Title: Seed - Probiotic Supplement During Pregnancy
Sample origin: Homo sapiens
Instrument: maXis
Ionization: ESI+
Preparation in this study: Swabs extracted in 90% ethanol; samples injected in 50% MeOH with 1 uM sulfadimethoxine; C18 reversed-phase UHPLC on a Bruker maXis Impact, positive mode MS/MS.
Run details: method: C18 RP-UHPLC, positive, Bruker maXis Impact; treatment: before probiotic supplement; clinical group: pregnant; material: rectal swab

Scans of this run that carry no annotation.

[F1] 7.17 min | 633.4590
(633.459, 100%)
(630.242, 11%)
(631.248, 4%)
(631.422, 4%)
(261.111, 3%)
(262.115, 1%)
(410.134, 1%)
(263.120, 1%)

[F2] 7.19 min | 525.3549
(525.354, 100%)
(89.059, 6%)
(507.430, 2%)
(133.082, 2%)
(117.091, 2%)

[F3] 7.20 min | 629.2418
(629.240, 100%)
(261.110, 32%)
(409.126, 22%)
(262.112, 6%)
(507.201, 6%)
(410.131, 6%)
(337.105, 5%)
(626.342, 4%)
(508.213, 4%)
(627.420, 3%)
(287.092, 2%)
(626.680, 1%)
(163.078, 1%)
(261.076, 1%)

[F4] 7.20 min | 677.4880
(677.485, 100%)
(365.139, 13%)
(337.104, 6%)
(366.145, 2%)
(355.285, 2%)
(367.195, 2%)
(675.437, 2%)

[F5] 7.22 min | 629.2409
(629.240, 100%)
(261.110, 35%)
(409.128, 25%)
(507.201, 12%)
(410.131, 6%)
(508.212, 6%)
(262.113, 5%)
(287.088, 2%)
(626.354, 2%)
(385.164, 2%)
(105.033, 2%)
(189.014, 1%)
(163.074, 1%)
(243.101, 1%)
(450.164, 1%)
(338.110, 1%)

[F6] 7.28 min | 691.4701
(691.472, 100%)
(395.370, 6%)
(689.480, 6%)
(689.427, 4%)
(688.465, 3%)

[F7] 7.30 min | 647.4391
(647.444, 100%)
(337.105, 15%)
(645.394, 6%)
(338.110, 4%)
(645.466, 3%)
(644.906, 2%)
(645.353, 2%)

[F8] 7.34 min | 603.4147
(603.417, 100%)
(601.431, 7%)
(601.358, 3%)
(365.135, 2%)

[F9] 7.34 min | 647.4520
(337.106, 100%)
(645.456, 19%)
(338.109, 16%)
(644.403, 9%)
(531.387, 9%)

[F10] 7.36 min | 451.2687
(451.268, 100%)
(229.157, 10%)
(395.202, 9%)
(205.158, 9%)
(233.154, 8%)
(435.326, 8%)
(163.113, 5%)
(215.142, 3%)
(125.063, 2%)
(109.100, 2%)
(396.207, 2%)
(219.171, 2%)
(436.326, 2%)
(147.115, 2%)
(321.137, 2%)
(247.167, 2%)
(135.080, 2%)
(175.113, 1%)

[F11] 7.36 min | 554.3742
(554.374, 100%)
(552.367, 3%)
(551.637, 2%)
(515.313, 2%)
(510.293, 2%)

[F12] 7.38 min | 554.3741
(554.375, 100%)
(493.325, 2%)
(510.280, 2%)
(515.313, 2%)
(551.359, 2%)
(516.326, 1%)
(552.361, 1%)
(551.279, 1%)
(551.646, 1%)

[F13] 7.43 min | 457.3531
(457.353, 100%)
(245.225, 18%)
(325.289, 8%)
(95.084, 8%)
(135.114, 5%)
(81.068, 4%)
(137.130, 4%)
(123.117, 4%)
(455.350, 4%)
(326.293, 3%)
(187.147, 3%)
(246.230, 3%)
(119.086, 3%)
(269.227, 3%)
(439.364, 3%)
(124.118, 3%)
(107.086, 2%)
(409.343, 2%)

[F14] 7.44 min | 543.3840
(175.133, 100%)
(117.090, 67%)
(447.293, 64%)
(429.289, 56%)
(389.251, 42%)
(543.381, 41%)

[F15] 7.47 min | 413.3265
(413.327, 100%)
(411.362, 26%)
(295.193, 10%)
(313.203, 8%)
(81.068, 7%)
(331.218, 5%)
(157.103, 4%)
(143.084, 4%)
(159.114, 3%)
(338.218, 3%)
(393.356, 3%)
(239.183, 3%)

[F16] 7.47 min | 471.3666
(471.368, 100%)
(469.370, 11%)
(437.342, 4%)

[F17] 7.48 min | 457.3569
(457.350, 100%)
(421.349, 17%)
(331.217, 13%)
(379.334, 11%)
(295.192, 10%)
(409.350, 10%)
(439.355, 9%)
(185.132, 9%)
(121.099, 7%)
(199.147, 7%)
(133.100, 7%)
(123.117, 6%)
(175.148, 6%)
(440.356, 6%)
(425.341, 6%)
(239.183, 6%)
(422.353, 6%)
(365.289, 5%)

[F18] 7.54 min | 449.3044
(449.305, 100%)
(180.990, 7%)

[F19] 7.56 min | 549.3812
(549.380, 100%)
(547.375, 12%)
(547.409, 12%)
(546.410, 10%)
(547.340, 7%)

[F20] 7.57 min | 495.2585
(495.257, 100%)
(493.331, 62%)
(439.192, 25%)
(441.219, 12%)
(440.198, 7%)
(383.131, 5%)
(313.277, 3%)

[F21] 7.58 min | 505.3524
(505.352, 100%)
(502.384, 13%)
(503.334, 7%)
(101.058, 6%)
(503.378, 5%)

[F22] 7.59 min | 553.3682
(553.367, 100%)
(550.383, 18%)
(550.633, 16%)
(551.387, 8%)
(551.641, 5%)

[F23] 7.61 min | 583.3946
(583.396, 100%)
(581.293, 4%)
(419.219, 2%)
(558.019, 2%)
(463.211, 2%)

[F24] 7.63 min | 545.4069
(545.406, 100%)
(543.395, 7%)

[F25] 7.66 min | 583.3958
(583.396, 100%)
(523.342, 1%)

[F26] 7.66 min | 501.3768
(501.375, 100%)
(499.365, 4%)

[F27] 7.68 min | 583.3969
(583.395, 100%)
(558.009, 1%)
(581.400, 1%)
(581.355, 1%)
(581.885, 1%)

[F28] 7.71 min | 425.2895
(425.289, 100%)
(141.017, 2%)

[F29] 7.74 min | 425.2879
(425.289, 100%)
(180.987, 7%)
(311.147, 7%)
(393.356, 6%)
(135.116, 5%)

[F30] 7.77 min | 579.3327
(262.995, 100%)
(180.988, 51%)
(234.999, 32%)
(244.984, 20%)
(216.988, 14%)
(319.059, 14%)
(237.052, 11%)
(219.005, 9%)
(263.999, 7%)
(162.978, 7%)
(375.120, 6%)
(393.131, 5%)
(449.191, 5%)
(152.994, 4%)
(198.999, 4%)
(134.982, 4%)
(275.067, 4%)
(188.993, 3%)

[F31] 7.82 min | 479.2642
(479.264, 100%)
(423.198, 45%)
(367.137, 13%)
(424.203, 13%)
(477.340, 6%)
(425.205, 5%)

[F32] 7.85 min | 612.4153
(612.415, 100%)
(609.338, 18%)
(610.346, 16%)
(609.463, 2%)

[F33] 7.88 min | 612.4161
(612.415, 100%)
(609.344, 21%)
(610.349, 12%)
(315.098, 3%)
(609.854, 3%)
(561.248, 2%)
(317.176, 2%)
(337.108, 2%)
(259.037, 1%)

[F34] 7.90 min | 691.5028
(691.503, 100%)
(689.471, 5%)

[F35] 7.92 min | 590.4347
(587.417, 100%)
(588.421, 39%)
(117.089, 7%)
(587.346, 7%)

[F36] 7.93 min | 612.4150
(612.416, 100%)
(609.342, 9%)
(610.344, 6%)
(609.846, 1%)
(315.100, 1%)
(609.422, 1%)
(189.163, 1%)
(389.168, 1%)
(609.479, 1%)

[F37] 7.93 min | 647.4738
(647.473, 100%)
(337.106, 52%)
(338.108, 10%)
(310.155, 8%)
(612.422, 6%)
(505.298, 4%)
(115.955, 4%)

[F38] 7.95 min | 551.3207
(551.321, 100%)
(477.246, 13%)
(449.252, 10%)
(451.266, 6%)
(495.259, 5%)
(549.305, 5%)
(478.250, 3%)
(450.257, 3%)
(331.214, 2%)
(421.187, 2%)
(493.249, 1%)
(313.206, 1%)
(393.198, 1%)
(496.267, 1%)
(452.272, 1%)
(549.361, 1%)
(295.183, 1%)

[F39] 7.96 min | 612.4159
(612.415, 100%)
(609.341, 8%)
(610.346, 3%)
(551.319, 1%)
(552.318, 1%)
(433.348, 1%)
(609.427, 1%)
(315.097, 1%)
(483.266, 1%)

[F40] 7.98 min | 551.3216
(551.321, 100%)
(477.247, 14%)
(449.252, 11%)
(451.268, 6%)
(519.312, 6%)
(450.255, 4%)
(495.255, 4%)
(478.247, 3%)
(549.313, 3%)
(421.188, 2%)
(393.193, 2%)
(439.194, 1%)
(496.261, 1%)
(520.317, 1%)
(452.272, 1%)
(479.256, 1%)

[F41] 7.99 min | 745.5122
(745.513, 100%)
(743.464, 4%)
(337.115, 3%)

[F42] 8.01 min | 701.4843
(701.485, 100%)
(420.228, 1%)
(699.884, 1%)
(440.381, 1%)
(670.360, 1%)

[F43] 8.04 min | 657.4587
(657.458, 100%)
(375.198, 2%)
(655.433, 2%)
(655.381, 1%)
(654.430, 1%)

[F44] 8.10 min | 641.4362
(641.437, 100%)
(337.100, 2%)
(311.292, 1%)

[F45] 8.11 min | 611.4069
(611.406, 100%)
(609.340, 59%)

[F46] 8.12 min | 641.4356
(641.437, 100%)
(639.426, 1%)
(337.104, 1%)
(639.305, 1%)
(325.199, 1%)

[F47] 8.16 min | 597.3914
(597.390, 100%)
(574.381, 11%)
(574.879, 4%)
(595.306, 4%)

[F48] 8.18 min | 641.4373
(641.437, 100%)
(640.425, 1%)
(641.844, 1%)
(641.586, 1%)

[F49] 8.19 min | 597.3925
(597.391, 100%)
(574.387, 6%)
(574.888, 5%)
(595.377, 4%)
(594.400, 3%)

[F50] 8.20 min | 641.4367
(641.437, 100%)
(325.199, 1%)
(80.946, 1%)
(337.105, 1%)
(639.463, 1%)

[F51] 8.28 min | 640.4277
(640.430, 100%)
(637.360, 2%)
(637.419, 2%)
(325.200, 2%)

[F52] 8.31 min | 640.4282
(640.429, 100%)
(337.103, 4%)
(590.387, 3%)
(638.411, 2%)
(637.462, 2%)
(325.202, 2%)

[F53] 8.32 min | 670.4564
(670.458, 100%)
(668.450, 5%)
(667.520, 3%)
(668.510, 3%)

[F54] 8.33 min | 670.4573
(670.457, 100%)
(667.510, 2%)
(667.380, 2%)
(365.139, 1%)

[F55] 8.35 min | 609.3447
(609.343, 100%)
(607.324, 26%)
(107.085, 4%)

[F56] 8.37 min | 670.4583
(670.459, 100%)
(667.411, 1%)
(667.746, 1%)
(668.461, 1%)
(668.505, 1%)
(311.295, 1%)
(667.510, 1%)

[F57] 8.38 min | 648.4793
(337.104, 100%)
(338.109, 25%)
(117.088, 18%)
(108.086, 11%)
(115.074, 10%)
(175.131, 10%)
(157.119, 8%)
(233.171, 7%)
(87.039, 6%)
(176.136, 6%)
(645.505, 6%)
(99.081, 5%)
(645.416, 5%)
(118.092, 5%)

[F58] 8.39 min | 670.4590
(670.459, 100%)
(667.408, 1%)
(407.200, 1%)

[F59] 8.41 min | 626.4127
(623.035, 100%)
(626.414, 54%)
(624.037, 26%)
(541.012, 10%)
(622.029, 4%)
(478.993, 3%)
(603.915, 3%)
(603.414, 3%)
(559.022, 3%)
(456.988, 3%)

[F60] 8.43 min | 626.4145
(623.035, 100%)
(626.414, 35%)
(624.038, 24%)
(541.012, 13%)
(542.020, 4%)
(603.419, 3%)
(540.008, 3%)
(622.039, 3%)

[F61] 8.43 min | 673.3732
(670.460, 100%)
(670.962, 83%)
(671.463, 32%)
(673.375, 5%)

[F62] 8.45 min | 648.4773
(337.104, 100%)
(108.083, 28%)
(278.989, 25%)
(175.133, 17%)
(87.041, 12%)
(99.079, 12%)
(207.005, 12%)
(338.107, 10%)
(117.087, 10%)
(335.050, 9%)
(232.987, 8%)
(645.504, 7%)
(645.459, 6%)
(204.991, 5%)

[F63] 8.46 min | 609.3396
(609.342, 100%)
(607.340, 34%)
(551.286, 6%)
(606.341, 5%)
(338.106, 4%)

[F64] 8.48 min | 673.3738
(670.458, 100%)
(670.959, 70%)
(669.953, 29%)
(671.461, 24%)
(673.366, 4%)

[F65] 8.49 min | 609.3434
(609.341, 100%)
(607.322, 26%)

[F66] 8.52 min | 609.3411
(609.339, 100%)
(607.323, 27%)
(507.255, 6%)
(606.400, 6%)
(606.446, 4%)

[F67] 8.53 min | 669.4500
(669.448, 100%)
(667.076, 3%)
(666.744, 2%)
(197.006, 2%)
(666.487, 2%)
(619.389, 2%)
(667.510, 2%)
(667.747, 2%)

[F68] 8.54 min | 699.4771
(699.479, 100%)
(696.460, 3%)
(387.254, 3%)
(697.473, 3%)
(337.100, 2%)

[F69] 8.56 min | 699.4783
(699.479, 100%)
(697.460, 2%)
(696.456, 2%)

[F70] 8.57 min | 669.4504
(669.449, 100%)
(666.448, 10%)
(666.378, 9%)
(667.505, 9%)
(311.295, 6%)
(389.167, 6%)

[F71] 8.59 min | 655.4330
(655.436, 100%)
(632.427, 10%)
(337.104, 8%)
(338.108, 6%)
(652.424, 3%)
(632.935, 3%)
(653.468, 3%)
(633.430, 3%)
(339.108, 3%)

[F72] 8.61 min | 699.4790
(699.478, 100%)
(696.481, 1%)

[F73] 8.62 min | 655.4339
(655.433, 100%)
(632.427, 7%)
(632.934, 7%)
(338.106, 6%)
(337.104, 4%)
(633.433, 3%)
(652.430, 2%)
(603.415, 2%)
(653.457, 2%)

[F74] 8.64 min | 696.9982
(693.466, 100%)
(313.199, 58%)
(337.102, 57%)
(694.453, 57%)
(505.336, 51%)
